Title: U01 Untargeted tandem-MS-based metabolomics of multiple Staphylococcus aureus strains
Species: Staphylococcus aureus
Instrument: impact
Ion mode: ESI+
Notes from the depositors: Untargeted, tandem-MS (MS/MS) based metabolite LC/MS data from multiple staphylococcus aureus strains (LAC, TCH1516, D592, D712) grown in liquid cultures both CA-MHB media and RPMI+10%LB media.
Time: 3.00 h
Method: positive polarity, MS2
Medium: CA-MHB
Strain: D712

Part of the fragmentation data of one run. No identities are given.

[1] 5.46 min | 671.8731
mz | relative abundance [%]
169.132 | 83.2
183.145 | 16.3
197.128 | 100.0
198.128 | 19.6
199.108 | 35.0
211.141 | 25.5
212.103 | 17.2
217.134 | 28.1
227.102 | 41.9
229.117 | 23.1
229.157 | 32.6
244.129 | 25.6
245.128 | 18.7
296.196 | 66.6
297.199 | 25.9
310.079 | 19.7
342.182 | 30.2
344.184 | 79.9
395.264 | 16.7
455.263 | 26.6
583.329 | 32.4
584.319 | 24.6

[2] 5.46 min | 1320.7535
mz | relative abundance [%]
197.126 | 10.4
215.146 | 6.2
229.153 | 9.9
296.195 | 11.2
342.180 | 12.0
360.190 | 8.3
365.215 | 7.7
395.269 | 13.0
492.312 | 9.0
527.283 | 6.7
583.325 | 25.2
584.336 | 11.5
682.390 | 9.7
849.518 | 15.2
850.529 | 7.3
926.498 | 65.4
927.498 | 26.7
928.492 | 9.1
977.583 | 17.0
978.591 | 11.7
1025.566 | 7.0
1320.754 | 100.0

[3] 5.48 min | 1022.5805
mz | relative abundance [%]
226.117 | 3.7
263.139 | 18.0
340.160 | 4.7
360.191 | 100.0
361.195 | 17.9
362.197 | 3.1
453.245 | 4.3
459.261 | 3.8
635.350 | 4.6
653.361 | 11.9
654.360 | 5.9

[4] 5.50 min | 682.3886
mz | relative abundance [%]
169.132 | 16.3
173.128 | 16.1
183.149 | 13.6
197.127 | 25.2
198.124 | 8.1
212.102 | 8.0
217.131 | 8.4
226.119 | 30.9
229.157 | 13.3
230.114 | 11.0
263.140 | 71.2
264.144 | 15.4
296.198 | 14.3
308.194 | 9.2
340.163 | 30.3
342.185 | 9.4
360.191 | 100.0
361.194 | 29.1
395.271 | 8.6
453.243 | 28.2
638.347 | 9.3
653.362 | 12.0

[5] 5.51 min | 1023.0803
mz | relative abundance [%]
263.139 | 16.5
340.162 | 5.0
360.192 | 100.0
361.196 | 18.4
362.196 | 3.5
453.247 | 4.4
459.260 | 4.0
635.351 | 4.1
638.345 | 3.6
653.363 | 11.2
654.368 | 4.3

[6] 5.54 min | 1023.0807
mz | relative abundance [%]
263.138 | 14.2
360.192 | 100.0
361.196 | 19.9
362.196 | 3.5
453.244 | 4.1
459.262 | 4.1
635.350 | 4.4
638.350 | 3.4
653.361 | 10.0
654.366 | 5.0

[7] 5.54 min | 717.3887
mz | relative abundance [%]
120.080 | 8.5
169.133 | 28.1
197.130 | 9.9
217.134 | 11.0
229.153 | 9.6
245.114 | 100.0
246.114 | 14.9
292.129 | 10.0
296.199 | 7.7
310.140 | 25.0
342.183 | 18.3
381.211 | 32.5
409.208 | 59.4
410.211 | 12.3
455.266 | 21.2
472.290 | 10.2
480.278 | 11.7
508.275 | 36.7
509.280 | 9.9
583.323 | 58.1
584.324 | 19.1
607.344 | 8.8

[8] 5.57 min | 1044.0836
mz | relative abundance [%]
245.113 | 100.0
246.117 | 8.6
308.198 | 3.1
342.183 | 6.1
355.162 | 6.8
373.172 | 5.4
455.265 | 9.3
472.290 | 4.2
486.266 | 3.3
555.331 | 3.2
583.324 | 30.4
584.328 | 10.3
638.355 | 4.9
827.426 | 38.7
828.431 | 18.0
829.434 | 4.3
865.474 | 6.1
926.492 | 4.1
1032.607 | 6.5
1033.607 | 3.9

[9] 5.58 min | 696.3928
mz | relative abundance [%]
120.079 | 10.7
155.118 | 6.0
183.112 | 8.1
195.112 | 7.7
200.139 | 50.2
217.133 | 8.1
228.135 | 11.7
245.114 | 100.0
246.119 | 11.9
308.197 | 7.5
342.181 | 21.0
358.213 | 5.8
409.245 | 5.7
427.270 | 9.3
455.266 | 19.3
456.268 | 6.8
472.294 | 9.7
537.307 | 7.9
583.324 | 31.0
584.326 | 13.2
620.341 | 5.7
638.353 | 14.8

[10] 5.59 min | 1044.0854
mz | relative abundance [%]
245.113 | 100.0
246.116 | 11.8
342.181 | 7.5
355.161 | 4.9
356.148 | 3.8
373.172 | 5.8
455.266 | 8.1
472.292 | 4.9
555.328 | 3.5
583.323 | 30.8
584.325 | 11.2
638.349 | 5.3
682.392 | 3.9
827.429 | 40.9
828.433 | 18.9
829.436 | 5.0
865.477 | 5.5
926.495 | 3.6
1032.609 | 6.9
1033.604 | 4.4

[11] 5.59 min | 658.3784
mz | relative abundance [%]
120.080 | 10.2
169.134 | 7.6
183.148 | 16.4
197.124 | 6.3
209.094 | 6.0
211.142 | 20.3
217.133 | 11.7
245.115 | 100.0
246.119 | 12.7
308.197 | 7.8
342.182 | 27.4
358.215 | 6.8
409.245 | 6.1
427.266 | 7.7
455.267 | 17.9
472.289 | 15.7
486.275 | 6.9
537.307 | 6.9
555.328 | 8.3
583.319 | 29.8
584.324 | 9.6
638.351 | 12.2

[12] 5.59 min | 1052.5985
mz | relative abundance [%]
200.139 | 6.0
228.133 | 4.2
245.114 | 100.0
246.117 | 11.4
342.183 | 5.9
355.161 | 7.4
373.173 | 8.4
455.265 | 8.0
472.290 | 4.8
583.324 | 28.0
584.324 | 10.8
638.356 | 4.3
827.429 | 38.4
828.433 | 20.9
829.437 | 5.2
865.474 | 4.9
926.493 | 3.6
941.006 | 15.6
941.511 | 13.2
942.013 | 6.0
1032.605 | 7.0
1033.612 | 4.5

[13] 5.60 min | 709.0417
mz | relative abundance [%]
141.101 | 8.6
155.118 | 19.7
183.112 | 15.1
183.149 | 17.7
200.139 | 100.0
201.142 | 7.4
211.144 | 12.3
215.142 | 4.9
228.136 | 15.9
229.155 | 8.5
230.114 | 5.0
245.114 | 33.1
308.197 | 8.5
325.191 | 5.3
583.325 | 7.6
600.991 | 5.8
633.001 | 39.7
633.334 | 36.7
633.669 | 15.6
633.999 | 12.1
634.338 | 5.6
638.350 | 7.8

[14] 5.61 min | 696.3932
mz | relative abundance [%]
120.079 | 9.0
155.117 | 8.8
169.133 | 6.0
183.113 | 8.5
195.112 | 8.1
197.128 | 7.2
200.139 | 51.1
217.133 | 10.8
228.135 | 11.3
245.114 | 100.0
246.117 | 11.5
308.196 | 7.2
342.181 | 21.6
358.211 | 6.4
409.242 | 7.6
427.271 | 9.1
455.265 | 18.1
472.293 | 8.4
583.322 | 25.9
584.326 | 9.9
620.340 | 7.2
638.350 | 14.1

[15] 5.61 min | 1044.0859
mz | relative abundance [%]
245.113 | 100.0
246.117 | 11.0
342.180 | 5.9
355.161 | 6.8
356.148 | 3.3
373.171 | 6.6
455.265 | 8.0
472.293 | 5.1
486.268 | 3.1
583.324 | 31.2
584.327 | 10.7
638.349 | 6.0
827.429 | 40.5
828.431 | 20.1
829.439 | 4.8
865.478 | 6.0
866.480 | 3.0
926.498 | 3.9
1032.608 | 7.1
1033.617 | 3.8

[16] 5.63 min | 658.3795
mz | relative abundance [%]
120.079 | 8.6
183.150 | 6.8
188.069 | 7.7
211.144 | 10.5
217.133 | 17.5
227.101 | 10.5
229.155 | 10.2
245.115 | 100.0
246.114 | 13.7
296.196 | 8.8
308.196 | 14.4
314.189 | 7.1
342.181 | 30.3
358.217 | 10.1
409.256 | 7.5
427.282 | 10.0
455.266 | 16.8
456.269 | 9.7
486.277 | 7.4
583.324 | 37.8
584.322 | 10.3
638.346 | 11.3

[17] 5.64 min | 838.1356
mz | relative abundance [%]
197.127 | 5.6
226.119 | 8.2
245.113 | 100.0
246.116 | 12.5
296.197 | 6.0
340.161 | 16.5
342.180 | 13.1
427.269 | 5.8
453.245 | 16.3
455.264 | 14.3
456.266 | 5.8
472.293 | 6.1
583.323 | 35.3
584.326 | 12.5
635.350 | 7.4
638.349 | 10.5
653.361 | 15.3
654.365 | 6.3
821.421 | 18.6
822.418 | 8.9
827.429 | 15.9
828.435 | 6.7

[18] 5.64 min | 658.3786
mz | relative abundance [%]
120.080 | 12.6
148.061 | 8.2
183.149 | 15.5
188.070 | 25.8
195.112 | 10.5
205.099 | 12.7
211.144 | 13.6
217.135 | 15.1
227.103 | 14.4
245.115 | 100.0
246.118 | 11.4
308.199 | 16.5
342.185 | 28.6
355.162 | 8.7
358.211 | 12.2
427.271 | 13.0
455.265 | 25.3
456.271 | 8.1
472.290 | 15.4
486.271 | 11.3
583.325 | 50.0
584.326 | 18.0

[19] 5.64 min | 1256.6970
mz | relative abundance [%]
245.113 | 82.3
246.116 | 9.6
340.163 | 7.3
342.184 | 6.6
355.162 | 7.8
373.172 | 11.5
453.244 | 13.3
455.264 | 11.4
540.278 | 7.8
583.323 | 50.0
584.327 | 18.9
635.352 | 13.5
636.337 | 8.1
638.347 | 7.2
653.364 | 45.7
654.365 | 16.0
827.429 | 100.0
828.431 | 55.5
829.437 | 12.6
926.499 | 9.5
1032.610 | 9.6
1033.610 | 7.0

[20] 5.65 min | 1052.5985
mz | relative abundance [%]
200.140 | 6.2
245.113 | 100.0
246.116 | 12.0
342.183 | 7.2
355.161 | 5.2
373.175 | 5.7
455.264 | 7.8
472.296 | 4.0
555.332 | 3.8
583.325 | 33.3
584.325 | 12.0
638.352 | 5.9
827.429 | 40.6
828.431 | 23.5
829.432 | 6.7
865.473 | 5.3
866.488 | 4.1
926.497 | 4.8
941.013 | 11.0
941.511 | 12.4
942.023 | 6.8
1032.606 | 6.3

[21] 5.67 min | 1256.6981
mz | relative abundance [%]
245.114 | 80.7
246.117 | 8.4
340.162 | 6.6
342.182 | 6.3
355.161 | 7.9
373.174 | 10.0
453.243 | 12.0
455.266 | 11.9
583.323 | 59.0
584.327 | 21.1
635.353 | 13.1
636.342 | 8.4
638.348 | 7.6
653.362 | 51.2
654.363 | 16.8
827.429 | 100.0
828.433 | 49.5
829.436 | 14.8
926.497 | 10.3
927.496 | 6.8
1032.605 | 12.0
1033.614 | 8.3

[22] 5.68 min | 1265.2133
mz | relative abundance [%]
226.117 | 8.9
245.114 | 76.0
246.115 | 8.2
340.163 | 11.2
342.180 | 8.3
373.172 | 12.6
453.244 | 20.8
455.266 | 13.0
540.279 | 10.4
583.323 | 47.5
584.328 | 13.8
635.354 | 14.2
636.345 | 11.7
653.360 | 61.0
654.363 | 21.9
682.392 | 10.0
827.429 | 100.0
828.432 | 43.4
829.429 | 10.7
926.502 | 11.1
1032.604 | 10.0
1033.609 | 8.2

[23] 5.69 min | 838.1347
mz | relative abundance [%]
197.127 | 6.2
226.118 | 8.7
245.113 | 100.0
246.116 | 12.0
296.195 | 5.9
340.162 | 15.5
342.182 | 12.6
425.252 | 5.6
453.246 | 15.4
455.264 | 13.1
472.292 | 7.1
583.323 | 33.7
584.327 | 12.3
635.350 | 5.1
636.340 | 5.1
638.348 | 10.2
653.362 | 18.6
654.362 | 5.7
821.418 | 19.0
822.420 | 7.8
827.429 | 12.7
828.432 | 7.4

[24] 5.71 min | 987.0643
mz | relative abundance [%]
229.154 | 5.8
245.114 | 100.0
246.117 | 10.5
247.114 | 3.7
308.197 | 3.9
342.185 | 12.0
344.182 | 3.6
355.165 | 5.7
356.151 | 4.3
373.173 | 4.6
455.265 | 9.7
472.292 | 5.7
555.325 | 3.6
583.329 | 29.8
584.327 | 14.7
638.355 | 4.7
682.391 | 4.9
751.438 | 6.2
827.426 | 20.8
828.424 | 12.6
984.486 | 7.6
985.491 | 4.5

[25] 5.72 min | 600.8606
mz | relative abundance [%]
101.069 | 5.2
110.070 | 19.3
120.079 | 11.1
127.084 | 15.0
138.066 | 6.4
155.081 | 21.0
183.148 | 15.5
211.144 | 13.5
217.132 | 13.6
224.160 | 5.1
229.154 | 100.0
230.156 | 17.6
245.126 | 9.9
251.153 | 16.6
274.153 | 5.3
284.135 | 10.7
302.152 | 7.0
348.201 | 20.0
371.212 | 5.2
392.227 | 5.8
461.286 | 10.8
484.282 | 5.1

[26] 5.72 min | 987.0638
mz | relative abundance [%]
211.145 | 5.2
227.103 | 4.3
229.152 | 6.0
230.114 | 7.1
245.113 | 100.0
246.117 | 10.0
342.184 | 7.8
355.159 | 9.2
365.217 | 5.6
373.174 | 6.9
455.266 | 14.9
472.286 | 7.0
583.327 | 33.6
584.327 | 15.2
638.352 | 5.8
751.435 | 5.1
827.433 | 18.6
828.432 | 16.0
926.490 | 4.8
947.551 | 4.6
984.476 | 9.5
985.475 | 6.4

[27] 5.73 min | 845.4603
mz | relative abundance [%]
169.132 | 7.6
173.127 | 7.9
197.125 | 9.4
229.156 | 39.8
244.128 | 7.9
245.114 | 100.0
246.120 | 11.5
340.163 | 11.7
343.188 | 7.5
344.177 | 12.1
453.244 | 15.3
454.248 | 8.5
455.267 | 22.0
472.293 | 11.5
583.321 | 22.6
638.348 | 14.9
653.373 | 11.2
654.359 | 7.4
749.420 | 14.5
749.928 | 11.4
827.429 | 10.1
843.407 | 77.8

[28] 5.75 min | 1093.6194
mz | relative abundance [%]
199.107 | 4.4
227.102 | 20.3
229.117 | 6.2
247.128 | 4.1
342.182 | 6.9
344.182 | 100.0
345.187 | 16.8
454.228 | 3.6
455.264 | 6.0
472.240 | 9.9
583.326 | 23.1
584.328 | 8.5
585.326 | 3.7
638.349 | 4.3
682.397 | 3.9
865.475 | 5.3
926.499 | 44.9
927.498 | 25.3
928.501 | 9.8
1025.563 | 3.4
1032.610 | 8.2
1033.609 | 5.1

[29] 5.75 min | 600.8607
mz | relative abundance [%]
110.069 | 14.0
127.085 | 10.5
136.075 | 9.4
155.079 | 26.1
183.148 | 21.1
211.145 | 8.1
223.153 | 11.2
229.154 | 100.0
230.114 | 10.6
230.160 | 26.0
245.131 | 17.7
274.163 | 11.1
284.146 | 9.1
286.183 | 8.2
337.226 | 14.6
348.203 | 22.0
383.230 | 47.0
392.230 | 15.0
399.206 | 8.4
411.226 | 12.5
461.285 | 8.1
512.284 | 7.9

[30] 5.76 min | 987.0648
mz | relative abundance [%]
215.141 | 6.1
227.105 | 5.2
229.153 | 7.0
230.118 | 6.6
245.113 | 100.0
246.119 | 10.5
342.179 | 9.5
344.180 | 6.8
355.161 | 6.7
373.174 | 6.0
427.267 | 4.4
455.268 | 10.3
472.289 | 5.3
555.335 | 4.3
583.320 | 30.1
584.325 | 13.5
638.351 | 8.6
751.437 | 5.8
827.432 | 22.1
828.436 | 12.5
984.482 | 12.2
985.482 | 5.1

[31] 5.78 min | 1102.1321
mz | relative abundance [%]
199.107 | 5.5
200.138 | 6.4
227.103 | 18.6
228.135 | 4.8
229.119 | 6.0
247.129 | 4.5
308.195 | 4.6
344.182 | 100.0
345.186 | 18.1
455.266 | 5.8
472.243 | 8.5
583.324 | 18.4
584.327 | 8.2
638.351 | 7.2
865.477 | 6.8
926.499 | 48.0
927.502 | 25.4
928.502 | 7.9
990.547 | 14.0
991.047 | 13.1
991.553 | 4.9
1032.616 | 6.2

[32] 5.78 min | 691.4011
mz | relative abundance [%]
120.079 | 25.1
183.149 | 39.3
199.109 | 61.1
211.144 | 48.2
217.134 | 31.9
227.103 | 68.1
229.122 | 29.3
229.155 | 19.9
245.129 | 43.4
308.197 | 23.5
342.181 | 49.6
343.185 | 22.6
344.183 | 83.5
345.187 | 27.7
427.272 | 27.4
455.266 | 36.8
472.291 | 28.2
486.270 | 23.2
555.329 | 20.6
583.323 | 100.0
584.324 | 37.2
638.346 | 30.0

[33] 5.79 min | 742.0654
mz | relative abundance [%]
141.102 | 7.8
155.115 | 11.4
183.111 | 19.7
183.148 | 12.2
199.108 | 7.0
200.139 | 100.0
201.141 | 13.9
211.143 | 9.1
227.103 | 9.8
228.134 | 19.3
245.117 | 6.5
344.182 | 15.3
409.247 | 6.3
455.267 | 6.3
583.329 | 11.6
633.675 | 8.5
638.350 | 8.8
666.023 | 36.7
666.354 | 39.8
666.688 | 24.2
667.029 | 8.2
667.357 | 6.7

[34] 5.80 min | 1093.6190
mz | relative abundance [%]
199.108 | 6.1
227.102 | 23.7
229.118 | 5.6
247.129 | 5.4
326.172 | 3.8
342.180 | 5.7
344.182 | 100.0
345.185 | 17.0
454.229 | 5.5
455.266 | 6.9
472.240 | 8.1
472.291 | 3.2
583.323 | 23.1
584.326 | 9.4
638.347 | 6.0
865.478 | 6.1
926.496 | 47.5
927.499 | 25.8
928.504 | 7.6
1025.567 | 4.3
1032.607 | 7.5
1033.610 | 4.3

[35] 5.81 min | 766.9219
mz | relative abundance [%]
169.133 | 33.5
197.128 | 11.8
199.107 | 17.3
227.103 | 36.6
229.119 | 14.2
292.129 | 10.1
310.140 | 35.3
342.182 | 21.2
344.183 | 85.1
345.186 | 15.7
381.214 | 46.0
409.209 | 100.0
410.214 | 24.6
455.266 | 26.9
472.292 | 11.0
480.284 | 22.4
508.277 | 79.8
509.281 | 24.6
583.325 | 78.1
584.328 | 24.4
607.346 | 19.4
682.396 | 11.2

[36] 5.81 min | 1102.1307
mz | relative abundance [%]
199.109 | 6.6
200.139 | 6.1
227.103 | 20.4
229.118 | 5.3
245.114 | 5.5
247.128 | 6.1
308.198 | 5.5
344.182 | 100.0
345.185 | 19.6
455.264 | 5.7
472.240 | 9.4
583.327 | 24.1
584.326 | 8.5
638.351 | 6.1
865.480 | 5.6
926.497 | 41.2
927.501 | 24.0
928.502 | 6.6
990.545 | 11.7
991.049 | 10.4
991.544 | 5.3
1032.611 | 7.2

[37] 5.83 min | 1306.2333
mz | relative abundance [%]
227.103 | 18.9
229.118 | 7.5
340.161 | 6.6
344.182 | 100.0
345.185 | 18.9
453.245 | 12.7
454.235 | 8.2
455.266 | 9.7
472.239 | 15.2
583.325 | 36.5
584.327 | 12.6
635.351 | 11.4
636.341 | 7.3
638.353 | 7.4
653.361 | 43.1
654.362 | 14.3
926.496 | 92.5
927.499 | 48.2
928.504 | 13.4
1025.566 | 8.1
1026.565 | 5.7
1032.609 | 11.6

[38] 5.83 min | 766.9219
mz | relative abundance [%]
169.132 | 39.5
199.107 | 24.1
227.104 | 34.8
229.116 | 14.4
229.155 | 15.4
245.124 | 17.4
292.128 | 21.4
296.197 | 16.0
310.140 | 41.9
342.185 | 26.7
344.182 | 99.6
381.214 | 56.6
409.207 | 100.0
410.210 | 18.7
455.262 | 35.5
472.297 | 15.7
480.281 | 20.3
508.277 | 69.5
509.281 | 24.6
583.325 | 84.3
584.326 | 33.4
607.345 | 23.5

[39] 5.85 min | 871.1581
mz | relative abundance [%]
197.129 | 8.0
199.108 | 20.1
226.118 | 13.7
227.103 | 35.3
229.118 | 13.3
296.197 | 9.8
340.162 | 22.6
342.182 | 16.8
344.183 | 100.0
345.184 | 18.0
453.247 | 22.7
454.244 | 7.9
455.265 | 18.8
472.291 | 9.7
555.331 | 8.5
583.323 | 48.6
584.327 | 18.7
635.351 | 7.6
636.342 | 8.4
638.349 | 14.4
653.362 | 28.9
654.366 | 10.8

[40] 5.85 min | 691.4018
mz | relative abundance [%]
120.079 | 19.6
169.135 | 16.0
183.149 | 25.3
195.115 | 29.0
199.106 | 45.1
211.142 | 29.2
217.134 | 31.7
227.104 | 59.8
229.119 | 29.7
229.153 | 42.1
244.128 | 27.1
245.122 | 55.9
342.181 | 55.6
344.183 | 84.9
345.186 | 16.5
427.273 | 18.5
455.267 | 47.9
472.296 | 29.2
555.333 | 22.0
583.325 | 100.0
584.329 | 27.6
638.350 | 21.7

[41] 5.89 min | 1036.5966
mz | relative abundance [%]
199.106 | 8.8
227.104 | 24.9
229.118 | 7.1
229.155 | 8.2
245.114 | 5.2
247.129 | 4.1
342.184 | 6.3
344.182 | 100.0
345.188 | 15.3
427.272 | 3.9
454.227 | 6.6
455.263 | 8.4
472.241 | 5.5
472.298 | 4.9
555.329 | 3.1
583.322 | 22.0
584.325 | 7.5
751.435 | 6.1
926.498 | 25.3
927.504 | 14.4
928.508 | 5.6

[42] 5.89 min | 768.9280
mz | relative abundance [%]
120.079 | 9.3
155.081 | 12.0
183.148 | 14.0
199.108 | 9.6
211.144 | 22.6
217.136 | 11.0
227.101 | 20.9
228.138 | 12.9
229.154 | 20.1
245.114 | 100.0
246.119 | 9.7
310.211 | 9.3
342.181 | 16.0
344.183 | 21.7
409.283 | 12.8
427.267 | 15.2
455.267 | 17.7
472.294 | 11.5
555.343 | 9.8
583.328 | 45.5
584.326 | 13.9
710.423 | 14.9

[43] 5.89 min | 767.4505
mz | relative abundance [%]
169.131 | 9.9
183.147 | 16.4
200.138 | 9.1
211.144 | 20.2
217.131 | 11.6
227.105 | 16.9
228.135 | 21.2
229.122 | 9.3
229.155 | 25.5
244.129 | 9.6
245.114 | 100.0
310.213 | 9.4
326.171 | 10.0
342.178 | 20.4
344.181 | 45.5
365.220 | 10.6
427.271 | 19.1
455.265 | 27.4
583.321 | 52.8
584.326 | 18.1
638.356 | 12.9
710.429 | 17.0

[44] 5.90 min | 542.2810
mz | relative abundance [%]
120.051 | 23.0
120.081 | 22.0
127.085 | 26.9
136.075 | 97.6
155.081 | 70.1
183.150 | 100.0
187.108 | 34.8
213.088 | 82.4
215.140 | 22.6
217.134 | 64.3
229.153 | 61.1
240.171 | 22.3
245.129 | 79.1
252.134 | 25.3
261.124 | 31.6
284.157 | 52.6
312.157 | 50.3
337.224 | 52.8
365.216 | 38.6
447.221 | 25.4
466.226 | 22.2
475.217 | 30.5

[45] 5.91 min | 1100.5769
mz | relative abundance [%]
227.104 | 5.4
229.152 | 3.8
245.111 | 4.6
337.225 | 7.8
344.182 | 20.3
345.182 | 3.3
365.216 | 10.3
583.324 | 8.8
584.329 | 3.3
594.333 | 3.9
609.336 | 6.9
676.362 | 3.2
719.331 | 4.6
839.437 | 4.7
926.505 | 7.3
927.501 | 3.8
1055.561 | 3.8
1056.557 | 3.7
1083.551 | 100.0
1084.557 | 61.4
1085.554 | 18.3
1086.558 | 4.4

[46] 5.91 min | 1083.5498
mz | relative abundance [%]
227.100 | 5.4
229.153 | 6.1
230.117 | 4.3
244.127 | 3.5
245.115 | 6.8
337.224 | 8.8
344.181 | 11.3
365.220 | 14.0
475.214 | 4.1
577.297 | 7.7
583.324 | 9.1
609.340 | 11.2
638.353 | 3.9
676.361 | 3.5
719.341 | 8.5
720.343 | 5.1
839.430 | 5.8
840.433 | 3.7
926.494 | 7.1
1055.559 | 7.4
1056.556 | 5.5
1083.548 | 100.0

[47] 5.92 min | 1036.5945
mz | relative abundance [%]
229.155 | 7.4
245.113 | 100.0
246.115 | 8.5
342.182 | 8.2
344.181 | 21.3
355.158 | 9.4
373.172 | 8.5
409.244 | 12.1
455.267 | 8.1
519.291 | 8.5
537.302 | 11.6
583.322 | 47.0
584.328 | 19.8
638.347 | 19.8
639.351 | 10.3
827.426 | 52.1
828.433 | 22.9
848.446 | 8.0
926.501 | 8.2
927.490 | 8.0
1032.605 | 28.8
1033.609 | 15.2

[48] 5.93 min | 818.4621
mz | relative abundance [%]
120.081 | 10.2
183.149 | 15.1
199.107 | 29.7
211.143 | 20.8
217.132 | 11.3
227.103 | 54.2
229.119 | 21.7
229.154 | 30.0
245.121 | 16.2
247.130 | 17.5
310.213 | 15.0
326.175 | 12.8
342.183 | 16.2
344.181 | 100.0
345.184 | 22.6
360.194 | 10.9
383.230 | 10.7
427.270 | 12.9
455.263 | 17.0
583.325 | 36.3
710.426 | 24.6
711.425 | 15.4

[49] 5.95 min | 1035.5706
mz | relative abundance [%]
227.107 | 12.5
229.154 | 39.3
244.129 | 16.9
245.113 | 100.0
246.116 | 21.7
296.199 | 17.6
342.182 | 17.6
344.182 | 22.2
383.229 | 12.3
395.266 | 15.5
409.245 | 18.2
427.266 | 14.0
455.266 | 17.8
583.323 | 57.9
584.324 | 26.5
638.349 | 42.8
639.364 | 12.7
827.427 | 34.4
828.427 | 26.8
926.496 | 15.1
1032.595 | 37.6
1033.608 | 26.4

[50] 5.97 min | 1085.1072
mz | relative abundance [%]
227.103 | 12.0
245.117 | 8.9
337.225 | 15.7
344.182 | 44.6
345.181 | 11.7
365.217 | 21.4
455.262 | 7.4
475.221 | 7.9
583.324 | 27.1
584.321 | 7.8
609.334 | 22.3
638.349 | 11.1
676.364 | 8.4
719.338 | 8.6
926.507 | 19.4
927.506 | 13.6
933.541 | 9.8
1032.609 | 8.4
1055.568 | 9.9
1056.547 | 8.0
1065.549 | 8.4
1083.549 | 100.0

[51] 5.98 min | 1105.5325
mz | relative abundance [%]
229.120 | 2.0
229.153 | 2.3
230.118 | 2.1
244.135 | 1.6
245.109 | 3.2
308.192 | 1.8
344.183 | 11.9
365.217 | 2.5
397.203 | 1.9
476.229 | 1.9
578.288 | 1.7
583.329 | 3.3
638.350 | 1.8
827.421 | 1.8
926.482 | 2.6
1056.551 | 2.2
1083.539 | 1.6
1084.545 | 9.2
1085.549 | 7.3
1086.551 | 4.7
1103.567 | 1.9
1105.532 | 100.0

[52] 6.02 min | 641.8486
mz | relative abundance [%]
158.057 | 12.8
183.109 | 15.3
197.162 | 13.8
199.106 | 42.1
217.132 | 13.4
227.104 | 51.0
229.124 | 41.4
230.156 | 12.3
245.123 | 12.4
247.125 | 15.8
310.188 | 21.1
326.179 | 14.6
328.208 | 13.8
338.184 | 22.9
342.182 | 49.6
344.184 | 100.0
345.172 | 13.1
427.266 | 15.1
455.265 | 42.8
456.273 | 15.0
531.281 | 33.3
583.323 | 44.8

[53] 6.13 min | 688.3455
mz | relative abundance [%]
116.069 | 10.7
178.016 | 3.8
183.149 | 86.1
184.151 | 12.4
211.144 | 69.3
212.143 | 7.2
229.159 | 6.8
250.060 | 10.6
268.075 | 28.8
326.207 | 22.0
327.209 | 7.6
335.150 | 100.0
336.150 | 22.9
337.159 | 5.7
338.264 | 4.8
363.145 | 67.5
364.148 | 10.4
437.197 | 18.1
438.201 | 4.8
460.199 | 7.8
461.195 | 10.6
573.275 | 7.7

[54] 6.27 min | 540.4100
mz | relative abundance [%]
126.125 | 5.8
149.040 | 6.7
159.043 | 5.7
175.032 | 7.3
191.144 | 6.7
202.111 | 6.4
265.135 | 6.4
281.277 | 9.7
281.299 | 7.9
282.277 | 100.0
283.287 | 21.2
284.288 | 6.4
293.136 | 7.0
299.301 | 16.6
523.003 | 5.8
538.234 | 5.5

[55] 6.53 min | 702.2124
mz | relative abundance [%]
149.043 | 6.8
207.032 | 8.2
223.063 | 45.6
224.062 | 7.6
225.043 | 17.8
266.999 | 19.1
281.050 | 22.8
285.009 | 22.2
297.081 | 8.5
299.063 | 38.7
300.065 | 9.2
341.018 | 16.4
342.020 | 7.4
355.069 | 100.0
356.069 | 25.9
357.068 | 19.3
359.028 | 30.7
360.031 | 7.3
371.102 | 20.8
372.101 | 10.1
429.090 | 15.9
430.088 | 6.8

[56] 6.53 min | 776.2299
mz | relative abundance [%]
167.052 | 9.0
223.065 | 27.6
224.064 | 11.1
225.046 | 6.7
266.996 | 8.8
281.052 | 22.3
285.008 | 20.3
297.082 | 11.7
299.065 | 24.5
300.066 | 6.1
341.023 | 11.2
355.071 | 100.0
356.069 | 32.8
357.067 | 16.8
359.029 | 18.8
360.028 | 13.0
371.097 | 32.3
372.100 | 11.2
429.093 | 16.5
430.090 | 5.7
431.094 | 5.2
445.115 | 8.7

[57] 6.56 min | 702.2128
mz | relative abundance [%]
167.056 | 10.5
207.033 | 9.6
223.064 | 45.7
225.040 | 17.6
266.999 | 20.4
281.052 | 11.0
285.007 | 23.6
286.016 | 8.9
297.085 | 9.7
299.061 | 41.0
300.064 | 8.9
341.020 | 23.5
342.013 | 13.4
355.070 | 100.0
356.069 | 37.5
357.068 | 19.6
359.028 | 30.5
360.025 | 11.9
371.103 | 20.0
372.099 | 13.0
429.087 | 25.0
430.088 | 10.1

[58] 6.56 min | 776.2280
mz | relative abundance [%]
149.043 | 6.8
223.062 | 24.2
224.065 | 5.7
225.045 | 10.0
266.996 | 9.7
281.052 | 20.1
285.010 | 16.5
297.079 | 8.3
299.062 | 41.5
300.062 | 6.5
341.018 | 18.3
355.070 | 100.0
356.072 | 31.0
357.064 | 17.2
359.027 | 30.3
360.029 | 9.1
371.099 | 27.7
372.105 | 13.6
373.093 | 8.1
429.087 | 19.0
430.093 | 6.8
445.118 | 12.5

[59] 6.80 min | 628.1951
mz | relative abundance [%]
149.044 | 5.0
167.053 | 5.8
207.032 | 8.5
223.064 | 50.7
224.064 | 8.3
225.044 | 22.4
266.999 | 19.8
281.052 | 25.9
285.009 | 29.6
286.009 | 5.1
287.009 | 4.7
297.082 | 5.2
299.062 | 31.6
300.062 | 11.2
341.017 | 12.2
355.070 | 100.0
356.070 | 31.9
357.067 | 15.8
359.029 | 15.2
371.101 | 14.6
372.102 | 5.4
429.089 | 8.0

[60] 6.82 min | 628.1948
mz | relative abundance [%]
149.047 | 7.4
207.031 | 12.9
223.063 | 64.2
224.064 | 11.0
225.044 | 42.7
267.000 | 34.3
281.051 | 25.2
285.010 | 29.3
286.007 | 14.8
297.080 | 8.4
299.062 | 59.5
300.062 | 21.6
341.022 | 16.3
355.071 | 100.0
356.074 | 29.8
357.071 | 18.8
358.071 | 7.3
359.027 | 27.8
360.026 | 6.5
371.099 | 16.7
372.099 | 11.3
373.084 | 8.1
